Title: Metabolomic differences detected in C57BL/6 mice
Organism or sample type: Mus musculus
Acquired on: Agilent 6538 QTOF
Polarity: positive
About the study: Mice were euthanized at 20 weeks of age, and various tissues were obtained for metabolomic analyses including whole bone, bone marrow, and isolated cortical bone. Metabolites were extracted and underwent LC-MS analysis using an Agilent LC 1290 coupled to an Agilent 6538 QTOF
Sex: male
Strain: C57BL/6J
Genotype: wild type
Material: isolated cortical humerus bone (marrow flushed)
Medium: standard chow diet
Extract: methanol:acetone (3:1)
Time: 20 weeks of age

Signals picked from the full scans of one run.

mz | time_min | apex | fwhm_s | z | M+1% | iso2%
158.959 | 0.18 | 1.9e4 | 39 | - | - | -
124.082 | 0.21 | 5.6e4 | 34 | 1 | 10 | -
294.932 | 0.21 | 1.3e4 | 39 | - | - | -
102.123 | 0.23 | 2.9e5 | 5 | 1 | 8 | -
103.952 | 0.23 | 8.5e4 | 41 | - | - | -
162.123 | 0.23 | 9.3e3 | 40 | - | - | -
105.951 | 0.25 | 3.8e4 | 41 | - | - | -
150.123 | 0.27 | 1.8e4 | 41 | 1 | 16 | -
136.110 | 0.30 | 3.7e4 | 33 | - | - | -
100.109 | 0.30 | 3.4e4 | 41 | - | - | -
138.097 | 0.32 | 9.3e3 | 40 | - | - | -
102.127 | 0.34 | 2.6e5 | 30 | - | - | -
162.992 | 0.39 | 9.4e3 | 39 | - | - | -
123.088 | 0.43 | 8.9e4 | 41 | - | - | -
685.423 | 0.82 | 1.8e4 | 7 | - | - | -
659.281 | 0.84 | 2.4e4 | 7 | 1 | 40 | -
553.251 | 0.84 | 1.3e4 | 7 | - | - | -
693.449 | 0.86 | 1.7e4 | 7 | 1 | 43 | -
682.358 | 0.86 | 1.4e4 | 7 | 1 | 48 | -
710.384 | 0.86 | 9.3e3 | 7 | - | - | -
521.299 | 0.89 | 9.1e4 | 4 | - | - | -
343.216 | 0.89 | 1.5e4 | 8 | 1 | 29 | -
433.251 | 0.89 | 1.5e4 | 7 | - | - | -
398.235 | 0.89 | 1.4e4 | 5 | - | - | -
773.411 | 0.91 | 2.2e4 | 5 | - | - | -
332.325 | 0.91 | 9.8e3 | 5 | - | - | -
460.262 | 0.98 | 7.0e5 | 7 | 1 | 27 | 5
625.385 | 1.00 | 5.0e6 | 7 | 1 | 32 | 7
581.354 | 1.00 | 4.0e6 | 5 | 1 | 31 | 6
648.459 | 1.00 | 2.7e6 | 7 | 1 | 35 | 8
537.333 | 1.00 | 2.6e6 | 5 | 1 | 30 | 5
560.407 | 1.00 | 2.2e6 | 5 | 1 | 32 | 6
493.306 | 1.00 | 1.4e6 | 5 | 1 | 27 | 5
576.401 | 1.00 | 1.3e6 | 7 | 1 | 32 | 7
605.438 | 1.00 | 1.0e6 | 5 | 1 | 21 | 3
516.380 | 1.00 | 9.9e5 | 5 | 1 | 31 | -
415.208 | 1.00 | 6.7e5 | 7 | 1 | 27 | 4
532.379 | 1.00 | 6.3e5 | 7 | 1 | 31 | 6
449.279 | 1.00 | 4.5e5 | 7 | 1 | 26 | 5
851.390 | 1.00 | 4.4e5 | 10 | 1 | 52 | 15
472.353 | 1.00 | 4.1e5 | 5 | 1 | 30 | 6
119.082 | 1.00 | 1.9e5 | 7 | 1 | 11 | 4
405.255 | 1.00 | 1.3e5 | 7 | 1 | 24 | 4
639.395 | 1.00 | 1.2e5 | 4 | 1 | 37 | -
597.328 | 1.00 | 9.5e4 | 10 | 1 | 23 | 14
559.378 | 1.00 | 9.2e4 | 4 | - | - | -
603.404 | 1.00 | 9.1e4 | 5 | - | - | -
103.952 | 1.00 | 8.0e4 | 7 | - | - | -
595.374 | 1.00 | 7.8e4 | 4 | 1 | 36 | -
515.353 | 1.00 | 7.8e4 | 4 | - | - | -
230.245 | 1.00 | 7.3e4 | 7 | - | - | -
428.328 | 1.00 | 7.3e4 | 7 | - | - | -
662.473 | 1.00 | 6.7e4 | 4 | 1 | 54 | -
531.264 | 1.00 | 6.4e4 | 4 | - | - | -
400.334 | 1.00 | 6.2e4 | 5 | - | - | -
138.097 | 1.00 | 6.1e4 | 4 | - | - | -
444.324 | 1.00 | 5.8e4 | 5 | 1 | 34 | -
471.326 | 1.00 | 5.0e4 | 4 | - | - | -
551.346 | 1.00 | 4.9e4 | 4 | 1 | 29 | -
105.951 | 1.00 | 3.9e4 | 5 | - | - | -
553.308 | 1.00 | 3.7e4 | 15 | 1 | 39 | 13
268.205 | 1.00 | 3.4e4 | 10 | 1 | 15 | -
135.077 | 1.00 | 3.3e4 | 7 | - | - | -
281.133 | 1.00 | 3.3e4 | 7 | 1 | 18 | -
590.420 | 1.00 | 3.2e4 | 10 | 1 | 43 | -
426.351 | 1.00 | 3.2e4 | 5 | - | - | -
427.299 | 1.00 | 3.1e4 | 4 | - | - | -
823.364 | 1.00 | 2.4e4 | 7 | 1 | 43 | -
130.155 | 1.00 | 2.4e4 | 7 | - | - | -
741.426 | 1.00 | 2.0e4 | 5 | 1 | 37 | -
556.437 | 1.00 | 1.9e4 | 7 | - | - | -
531.376 | 1.00 | 1.8e4 | 5 | - | - | -
512.404 | 1.00 | 1.7e4 | 10 | - | - | -
258.275 | 1.00 | 1.7e4 | 5 | - | - | -
554.454 | 1.00 | 1.7e4 | 5 | - | - | -
387.188 | 1.00 | 1.6e4 | 8 | - | - | -
468.386 | 1.00 | 1.6e4 | 15 | - | - | -
139.109 | 1.00 | 1.6e4 | 8 | - | - | -
697.402 | 1.00 | 1.6e4 | 10 | 1 | 39 | 36
546.392 | 1.00 | 1.6e4 | 5 | - | - | -
510.430 | 1.00 | 1.6e4 | 5 | - | - | -
598.484 | 1.00 | 1.5e4 | 8 | - | - | -
107.081 | 1.00 | 1.4e4 | 7 | - | - | -
496.416 | 1.00 | 1.3e4 | 5 | - | - | -
642.503 | 1.00 | 1.3e4 | 4 | - | - | -
509.284 | 1.00 | 1.3e4 | 5 | 1 | 24 | -
214.248 | 1.00 | 1.2e4 | 7 | - | - | -
614.474 | 1.00 | 1.1e4 | 5 | - | - | -
357.255 | 1.00 | 1.0e4 | 7 | - | - | -
526.426 | 1.00 | 9.9e3 | 4 | - | - | -
277.210 | 1.00 | 9.7e3 | 5 | - | - | -
791.427 | 1.00 | 9.6e3 | 5 | - | - | -
508.327 | 1.00 | 9.3e3 | 4 | - | - | -
829.483 | 1.00 | 9.3e3 | 8 | - | - | -
620.428 | 1.02 | 2.0e6 | 5 | 1 | 33 | 7
437.183 | 1.02 | 1.0e6 | 10 | 1 | 25 | 5
245.133 | 1.02 | 8.3e5 | 7 | 1 | 11 | 2
124.082 | 1.02 | 4.7e5 | 7 | 1 | 8 | -
676.493 | 1.02 | 2.0e5 | 5 | 1 | 39 | -
641.358 | 1.02 | 1.3e5 | 7 | 1 | 33 | 14
632.467 | 1.02 | 1.2e5 | 7 | 1 | 41 | -
683.421 | 1.02 | 1.1e5 | 5 | - | - | -
136.110 | 1.02 | 9.1e4 | 8 | - | - | -
588.436 | 1.02 | 7.8e4 | 8 | 1 | 46 | -
544.411 | 1.02 | 5.7e4 | 11 | 1 | 38 | -
634.445 | 1.02 | 4.8e4 | 5 | - | - | -
647.432 | 1.02 | 4.7e4 | 7 | - | - | -
100.109 | 1.02 | 3.9e4 | 8 | - | - | -
500.384 | 1.02 | 3.7e4 | 8 | 1 | 32 | -
621.538 | 1.02 | 3.5e4 | 5 | - | - | -
150.123 | 1.02 | 3.3e4 | 7 | 1 | 16 | -
728.453 | 1.02 | 2.7e4 | 10 | - | - | -
707.495 | 1.02 | 2.3e4 | 8 | - | - | -
691.454 | 1.02 | 2.1e4 | 8 | - | - | -
432.231 | 1.02 | 2.0e4 | 7 | - | - | -
600.460 | 1.02 | 1.6e4 | 5 | - | - | -
456.361 | 1.02 | 1.6e4 | 7 | - | - | -
361.229 | 1.02 | 1.5e4 | 12 | - | - | -
137.110 | 1.02 | 1.5e4 | 8 | - | - | -
148.110 | 1.02 | 1.5e4 | 8 | - | - | -
409.164 | 1.02 | 1.3e4 | 11 | - | - | -
162.123 | 1.02 | 1.2e4 | 5 | - | - | -
353.223 | 1.02 | 1.1e4 | 7 | - | - | -
807.416 | 1.02 | 1.0e4 | 5 | - | - | -
669.410 | 1.05 | 3.5e6 | 7 | 1 | 35 | 8
664.453 | 1.05 | 2.2e6 | 7 | 1 | 36 | 8
289.155 | 1.05 | 4.7e5 | 8 | 1 | 14 | 2
720.515 | 1.05 | 2.0e5 | 7 | 1 | 41 | -
685.386 | 1.05 | 1.6e5 | 7 | 1 | 38 | 12
692.598 | 1.05 | 8.3e4 | 8 | 1 | 33 | -
678.466 | 1.05 | 6.4e4 | 7 | 1 | 40 | 12
489.298 | 1.05 | 4.3e4 | 12 | - | - | -
103.074 | 1.05 | 3.0e4 | 5 | - | - | -
751.316 | 1.05 | 2.3e4 | 8 | 1 | 42 | 19
284.203 | 1.05 | 2.1e4 | 8 | - | - | -
267.175 | 1.05 | 2.0e4 | 11 | - | - | -
735.321 | 1.05 | 1.7e4 | 8 | 1 | 44 | -
671.527 | 1.05 | 1.6e4 | 5 | - | - | -
393.219 | 1.05 | 1.4e4 | 8 | - | - | -
505.172 | 1.05 | 1.2e4 | 8 | - | - | -
134.093 | 1.05 | 1.1e4 | 5 | - | - | -
223.150 | 1.05 | 1.1e4 | 8 | - | - | -
147.096 | 1.05 | 9.3e3 | 10 | - | - | -
122.095 | 1.07 | 3.2e5 | 11 | - | - | -
808.562 | 1.07 | 2.1e4 | 14 | 1 | 47 | -
333.144 | 1.07 | 1.7e4 | 11 | - | - | -
102.127 | 1.09 | 3.3e5 | 14 | - | - | -
312.230 | 1.09 | 1.3e5 | 12 | 1 | 16 | 3
453.157 | 1.09 | 3.4e4 | 14 | 1 | 28 | 14
723.496 | 1.09 | 1.9e4 | 10 | 1 | 29 | -
495.146 | 1.09 | 1.0e4 | 10 | - | - | -
713.437 | 1.11 | 1.5e6 | 11 | 1 | 38 | 9
708.476 | 1.11 | 1.2e6 | 11 | 1 | 39 | 9
729.410 | 1.11 | 1.6e5 | 10 | 1 | 39 | 16
764.539 | 1.11 | 7.9e4 | 11 | 1 | 44 | -
736.510 | 1.14 | 1.6e6 | 8 | 1 | 40 | 10
231.117 | 1.14 | 1.4e4 | 11 | - | - | -
628.336 | 1.16 | 9.5e4 | 11 | 1 | 37 | 9
560.539 | 1.16 | 3.5e4 | 11 | - | - | -
377.173 | 1.16 | 1.2e4 | 22 | - | - | -
176.025 | 1.16 | 9.7e3 | 16 | - | - | -
771.478 | 1.21 | 2.9e4 | 11 | - | - | -
766.521 | 1.21 | 2.4e4 | 16 | 1 | 49 | 13
194.161 | 1.21 | 9.6e3 | 27 | - | - | -
794.551 | 1.23 | 4.7e4 | 16 | 1 | 42 | -
752.623 | 1.23 | 1.8e4 | 18 | 1 | 40 | -
243.117 | 1.23 | 1.4e4 | 15 | - | - | -
604.429 | 1.25 | 2.2e6 | 10 | 1 | 40 | 9
780.536 | 1.25 | 1.1e6 | 12 | 1 | 43 | 11
758.579 | 1.25 | 1.0e4 | 11 | - | - | -
174.143 | 1.27 | 4.5e5 | 26 | - | - | -
192.155 | 1.30 | 9.4e5 | 23 | 1 | 9 | -
156.135 | 1.30 | 6.7e4 | 27 | - | - | -
648.459 | 1.32 | 3.8e6 | 8 | 1 | 34 | 8
662.473 | 1.32 | 8.6e4 | 10 | 1 | 41 | -
356.256 | 1.32 | 7.1e4 | 15 | 1 | 21 | -
175.150 | 1.32 | 4.8e4 | 25 | - | - | -
116.102 | 1.32 | 4.5e4 | 25 | - | - | -
444.272 | 1.32 | 3.8e4 | 16 | 1 | 22 | -
474.252 | 1.32 | 1.5e4 | 23 | - | - | -
625.489 | 1.34 | 3.9e4 | 8 | - | - | -
838.573 | 1.34 | 3.7e4 | 11 | 1 | 49 | -
337.123 | 1.34 | 3.2e4 | 19 | 1 | 21 | -
400.250 | 1.34 | 2.8e4 | 18 | 1 | 22 | -
267.056 | 1.34 | 2.4e4 | 16 | 1 | 14 | -
262.196 | 1.34 | 1.8e4 | 26 | 1 | 16 | -
620.567 | 1.34 | 1.8e4 | 8 | - | - | -
810.541 | 1.34 | 1.1e4 | 22 | - | - | -
824.562 | 1.36 | 5.6e5 | 14 | 1 | 44 | 13
134.113 | 1.36 | 2.7e4 | 26 | - | - | -
326.210 | 1.36 | 1.1e4 | 14 | 1 | 21 | -
298.214 | 1.36 | 1.1e4 | 16 | - | - | -
706.497 | 1.39 | 8.0e4 | 11 | 1 | 44 | -
321.123 | 1.39 | 5.5e4 | 20 | 1 | 17 | -
818.462 | 1.39 | 2.2e4 | 38 | - | - | -
275.107 | 1.39 | 2.1e4 | 19 | 1 | 16 | -
265.076 | 1.39 | 1.2e4 | 26 | - | - | -
692.488 | 1.41 | 2.6e6 | 11 | 1 | 39 | 9
664.453 | 1.41 | 9.9e5 | 11 | 1 | 37 | 9
685.386 | 1.41 | 1.4e5 | 10 | 1 | 38 | 15
683.421 | 1.41 | 3.6e4 | 10 | 1 | 43 | -
342.244 | 1.41 | 1.7e4 | 11 | - | - | -
669.410 | 1.43 | 1.5e6 | 10 | 1 | 35 | 8
488.298 | 1.43 | 2.8e4 | 18 | 1 | 22 | -
370.235 | 1.43 | 1.4e4 | 15 | 1 | 23 | -
319.132 | 1.45 | 3.5e4 | 26 | 1 | 16 | -
333.182 | 1.45 | 3.2e4 | 14 | 1 | 17 | -
287.053 | 1.45 | 1.8e4 | 14 | - | - | -
303.135 | 1.45 | 1.2e4 | 18 | 1 | 19 | -
192.020 | 1.45 | 1.2e4 | 35 | - | - | -
555.085 | 1.48 | 1.6e4 | 15 | 1 | 21 | -
533.101 | 1.48 | 1.2e4 | 19 | 1 | 22 | -
289.036 | 1.50 | 7.0e4 | 27 | 1 | 11 | -
750.525 | 1.50 | 5.6e4 | 20 | 1 | 42 | -
722.495 | 1.50 | 3.2e4 | 12 | 1 | 41 | 12
174.010 | 1.50 | 2.9e4 | 25 | - | - | -
421.196 | 1.50 | 1.8e4 | 16 | 1 | 25 | -
347.164 | 1.50 | 1.4e4 | 16 | - | - | -
882.601 | 1.50 | 1.2e4 | 23 | 1 | 50 | -
440.060 | 1.50 | 1.1e4 | 16 | 1 | 25 | -
708.476 | 1.52 | 8.5e5 | 12 | 1 | 39 | 10
729.410 | 1.52 | 1.4e5 | 14 | 1 | 39 | 16
124.082 | 1.52 | 1.3e5 | 22 | - | - | -
736.623 | 1.52 | 8.4e4 | 16 | - | - | -
727.449 | 1.52 | 5.6e4 | 11 | 1 | 43 | -
713.437 | 1.55 | 1.9e6 | 11 | 1 | 38 | 9
195.117 | 1.55 | 1.1e4 | 25 | - | - | -
386.230 | 1.57 | 1.3e4 | 25 | 1 | 25 | -
869.591 | 1.59 | 6.1e4 | 25 | - | - | -
465.222 | 1.59 | 2.1e4 | 19 | 1 | 25 | -
414.266 | 1.59 | 1.1e4 | 18 | - | - | -
840.558 | 1.61 | 9.6e4 | 40 | 1 | 44 | 13
861.487 | 1.61 | 2.2e4 | 40 | 1 | 45 | 25
391.188 | 1.61 | 1.6e4 | 16 | 1 | 27 | -
532.323 | 1.61 | 1.0e4 | 22 | - | - | -
771.478 | 1.66 | 6.1e4 | 14 | 1 | 41 | -
752.509 | 1.68 | 5.2e5 | 16 | 1 | 42 | 12
123.088 | 1.68 | 1.6e5 | 40 | - | - | -
773.431 | 1.68 | 8.6e4 | 18 | 1 | 46 | 18
173.076 | 1.68 | 2.4e4 | 25 | - | - | -
893.432 | 1.68 | 1.1e4 | 12 | 1 | 47 | 13
781.654 | 1.68 | 9.6e3 | 18 | - | - | -
757.458 | 1.70 | 1.8e6 | 12 | 1 | 41 | 10
437.190 | 1.77 | 4.4e4 | 18 | - | - | -
435.215 | 1.80 | 1.7e4 | 16 | 1 | 25 | -
217.103 | 1.82 | 5.8e5 | 11 | 1 | 10 | 2
509.252 | 1.82 | 2.3e4 | 20 | - | - | -
810.551 | 1.82 | 1.3e4 | 23 | 1 | 58 | 16
838.573 | 1.82 | 1.2e4 | 12 | - | - | -
884.586 | 1.84 | 3.4e4 | 26 | 1 | 51 | 16
796.533 | 1.86 | 2.4e5 | 38 | 1 | 46 | 14
815.500 | 1.86 | 5.8e4 | 14 | 1 | 45 | -
801.487 | 1.89 | 1.5e6 | 12 | 1 | 42 | 11
825.571 | 1.89 | 1.2e5 | 11 | - | - | -
817.457 | 1.89 | 4.9e4 | 40 | - | - | -
363.155 | 1.91 | 3.7e4 | 35 | - | - | -
412.237 | 1.91 | 1.4e4 | 11 | 2 | 48 | -
203.011 | 1.93 | 3.4e4 | 34 | 1 | 6 | -
197.001 | 1.95 | 1.5e5 | 19 | 1 | 7 | -
284.203 | 1.95 | 4.9e4 | 14 | 1 | 15 | 4
239.142 | 1.95 | 4.9e4 | 16 | - | - | -
912.612 | 1.95 | 4.3e4 | 22 | 1 | 58 | 17
385.137 | 1.95 | 1.3e4 | 12 | - | - | -
429.163 | 1.98 | 2.3e4 | 20 | - | - | -
479.241 | 1.98 | 1.4e4 | 8 | 1 | 24 | -
414.974 | 1.98 | 1.2e4 | 15 | 1 | 22 | -
868.586 | 2.00 | 1.3e5 | 15 | - | - | -
137.106 | 2.00 | 1.7e4 | 12 | - | - | -
218.982 | 2.02 | 6.7e4 | 22 | 1 | 6 | -
859.529 | 2.02 | 5.6e4 | 12 | 1 | 49 | -
407.182 | 2.02 | 5.6e4 | 22 | 1 | 20 | 5
135.001 | 2.02 | 3.2e4 | 54 | - | - | -
553.275 | 2.02 | 2.1e4 | 19 | 1 | 26 | -
870.596 | 2.02 | 1.9e4 | 15 | - | - | -
354.958 | 2.05 | 1.4e4 | 15 | - | - | -
485.781 | 2.05 | 1.3e4 | 11 | - | - | -
441.257 | 2.05 | 9.3e3 | 8 | 2 | 43 | -
845.516 | 2.07 | 1.2e6 | 12 | 1 | 48 | 13
434.250 | 2.07 | 1.5e5 | 10 | 2 | 49 | -
913.503 | 2.07 | 1.7e4 | 5 | 1 | 49 | 17
286.971 | 2.07 | 1.6e4 | 16 | - | - | -
270.975 | 2.07 | 1.5e4 | 42 | - | - | -
261.128 | 2.09 | 2.4e6 | 18 | 1 | 11 | 2
124.082 | 2.09 | 6.3e5 | 11 | - | - | -
956.639 | 2.09 | 1.1e4 | 19 | 1 | 63 | 22
928.607 | 2.09 | 1.0e4 | 16 | - | - | -
153.039 | 2.11 | 4.1e4 | 18 | - | - | -
110.031 | 2.11 | 2.0e4 | 19 | - | - | -
797.515 | 2.11 | 1.2e4 | 8 | 1 | 46 | -
283.172 | 2.16 | 1.4e4 | 19 | - | - | -
371.943 | 2.16 | 9.6e3 | 22 | - | - | -
328.230 | 2.18 | 3.1e4 | 16 | 1 | 19 | -
903.555 | 2.20 | 4.5e4 | 12 | 1 | 50 | -
451.205 | 2.20 | 4.4e4 | 20 | 1 | 21 | 5
473.193 | 2.20 | 3.6e4 | 15 | 1 | 24 | -
463.274 | 2.20 | 2.4e4 | 8 | 2 | 58 | -
104.990 | 2.20 | 1.6e4 | 20 | - | - | -
597.302 | 2.20 | 1.6e4 | 16 | 1 | 30 | -
437.190 | 2.23 | 3.0e4 | 10 | - | - | -
203.046 | 2.23 | 2.4e4 | 18 | - | - | -
889.538 | 2.25 | 7.1e5 | 12 | 1 | 46 | 14
214.136 | 2.25 | 5.4e5 | 26 | 1 | 11 | 1
456.264 | 2.25 | 3.6e5 | 14 | 2 | 49 | -
437.183 | 2.25 | 2.9e4 | 27 | - | - | -
284.179 | 2.25 | 1.5e4 | 22 | 1 | 20 | -
453.786 | 2.25 | 1.2e4 | 30 | - | - | -
305.154 | 2.27 | 1.5e6 | 16 | 1 | 13 | 2
529.294 | 2.29 | 1.7e4 | 20 | 2 | 57 | -
841.536 | 2.29 | 1.1e4 | 10 | 1 | 52 | 16
517.218 | 2.32 | 3.4e4 | 15 | 1 | 25 | -
507.300 | 2.32 | 2.5e4 | 10 | - | - | -
345.145 | 2.32 | 1.7e4 | 15 | 1 | 19 | -
137.106 | 2.34 | 2.3e4 | 25 | - | - | -
977.593 | 2.36 | 8.3e4 | 26 | 1 | 54 | 19
485.282 | 2.39 | 3.9e4 | 15 | 2 | 55 | -
495.231 | 2.39 | 3.8e4 | 18 | 1 | 23 | -
372.252 | 2.39 | 3.4e4 | 14 | - | - | -
641.323 | 2.39 | 1.1e4 | 15 | 1 | 34 | -
511.830 | 2.39 | 9.1e3 | 12 | 2 | 68 | -
947.577 | 2.41 | 2.2e4 | 30 | 1 | 54 | -
478.275 | 2.43 | 4.5e5 | 14 | 2 | 53 | -
933.562 | 2.43 | 3.0e5 | 26 | 1 | 50 | 16
475.799 | 2.43 | 2.4e4 | 14 | - | - | -
260.925 | 2.43 | 1.2e4 | 20 | - | - | -
175.952 | 2.43 | 1.0e4 | 27 | - | - | -
481.879 | 2.43 | 9.7e3 | 19 | - | - | -
549.861 | 2.43 | 9.6e3 | 16 | - | - | -
107.965 | 2.45 | 8.2e4 | 25 | - | - | -
102.088 | 2.45 | 7.5e4 | 30 | 1 | 7 | -
120.097 | 2.45 | 7.0e4 | 35 | 1 | 8 | -
243.936 | 2.45 | 5.5e4 | 26 | 1 | 3 | -
349.176 | 2.48 | 1.4e6 | 15 | - | - | -
350.184 | 2.48 | 2.0e5 | 15 | - | - | -
351.180 | 2.48 | 3.5e4 | 15 | 1 | 14 | -
551.305 | 2.48 | 2.0e4 | 26 | 2 | 48 | -
454.276 | 2.50 | 1.7e4 | 16 | 2 | 40 | -
327.197 | 2.50 | 1.6e4 | 15 | - | - | -
464.885 | 2.50 | 1.1e4 | 26 | - | - | -
365.153 | 2.52 | 2.6e4 | 11 | 1 | 22 | -
561.239 | 2.52 | 1.2e4 | 18 | - | - | -
123.088 | 2.54 | 6.0e5 | 61 | - | - | -
532.869 | 2.54 | 9.5e3 | 14 | - | - | -
529.310 | 2.57 | 2.6e4 | 26 | 2 | 45 | -
226.948 | 2.59 | 8.3e4 | 23 | 1 | 4 | -
507.300 | 2.59 | 4.9e4 | 10 | 2 | 49 | -
158.959 | 2.59 | 2.6e4 | 33 | - | - | -
539.262 | 2.59 | 2.5e4 | 20 | 1 | 29 | -
416.278 | 2.59 | 1.9e4 | 12 | 1 | 21 | -
340.349 | 2.59 | 1.7e4 | 23 | - | - | -
447.894 | 2.59 | 1.2e4 | 20 | - | - | -
430.908 | 2.59 | 1.1e4 | 11 | - | - | -
362.924 | 2.59 | 1.1e4 | 11 | - | - | -
212.997 | 2.59 | 9.2e3 | 19 | - | - | -
522.300 | 2.61 | 2.0e5 | 25 | 2 | 53 | -
234.976 | 2.61 | 1.9e4 | 14 | - | - | -
296.205 | 2.61 | 1.0e4 | 45 | 1 | 22 | -
362.917 | 2.61 | 1.0e4 | 14 | - | - | -
500.290 | 2.64 | 4.3e5 | 12 | 2 | 56 | -
497.812 | 2.64 | 5.1e4 | 10 | 2 | 72 | -
324.241 | 2.64 | 3.8e4 | 22 | 1 | 30 | -
116.106 | 2.64 | 1.8e4 | 16 | - | - | -
993.567 | 2.64 | 1.8e4 | 10 | 1 | 56 | 25
212.140 | 2.64 | 1.2e4 | 82 | 1 | 22 | -
476.292 | 2.66 | 2.3e4 | 20 | 2 | 51 | -
258.275 | 2.66 | 1.8e4 | 42 | 1 | 21 | -
573.315 | 2.66 | 1.4e4 | 29 | 2 | 59 | -
284.290 | 2.66 | 1.2e4 | 19 | 1 | 27 | -
312.322 | 2.66 | 1.1e4 | 20 | 1 | 32 | -
393.206 | 2.68 | 1.3e6 | 14 | 1 | 18 | 3
104.104 | 2.68 | 6.3e5 | 22 | 1 | 6 | -
202.987 | 2.68 | 6.9e4 | 25 | 1 | 7 | -
230.245 | 2.68 | 5.2e4 | 46 | 1 | 17 | -
508.272 | 2.68 | 5.0e4 | 10 | 2 | 78 | -
316.980 | 2.68 | 2.3e4 | 11 | 1 | 9 | -
411.178 | 2.68 | 1.6e4 | 14 | 1 | 18 | -
371.219 | 2.68 | 1.6e4 | 12 | - | - | -
214.248 | 2.68 | 1.5e4 | 54 | 1 | 18 | -
338.958 | 2.68 | 9.4e3 | 8 | - | - | -
409.178 | 2.70 | 1.6e5 | 14 | - | - | -
181.007 | 2.70 | 1.5e5 | 22 | 1 | 7 | -
388.249 | 2.70 | 3.0e4 | 15 | 1 | 22 | 5
449.021 | 2.73 | 3.2e4 | 38 | 1 | 15 | -
529.814 | 2.73 | 1.3e4 | 23 | - | - | -
313.048 | 2.75 | 1.6e5 | 22 | 1 | 12 | -
371.159 | 2.79 | 2.0e4 | 7 | - | - | -
398.020 | 2.79 | 1.4e4 | 11 | 1 | 15 | -
385.171 | 2.79 | 1.1e4 | 7 | - | - | -
110.031 | 2.82 | 3.4e4 | 19 | 1 | 7 | -
119.032 | 2.82 | 2.8e4 | 19 | - | - | -
357.143 | 2.82 | 2.0e4 | 11 | - | - | -
583.285 | 2.82 | 1.9e4 | 23 | 1 | 29 | -
196.977 | 2.82 | 1.9e4 | 19 | - | - | -
140.103 | 2.82 | 1.2e4 | 15 | - | - | -
137.041 | 2.84 | 6.5e5 | 18 | - | - | -
291.062 | 2.84 | 2.4e5 | 18 | 1 | 13 | 2
159.025 | 2.84 | 1.2e5 | 18 | 1 | 7 | -
559.140 | 2.84 | 3.8e4 | 10 | 1 | 28 | -
329.018 | 2.84 | 2.9e4 | 16 | 1 | 14 | 8
603.105 | 2.84 | 2.2e4 | 12 | 1 | 23 | -
307.041 | 2.84 | 2.2e4 | 10 | 1 | 16 | -
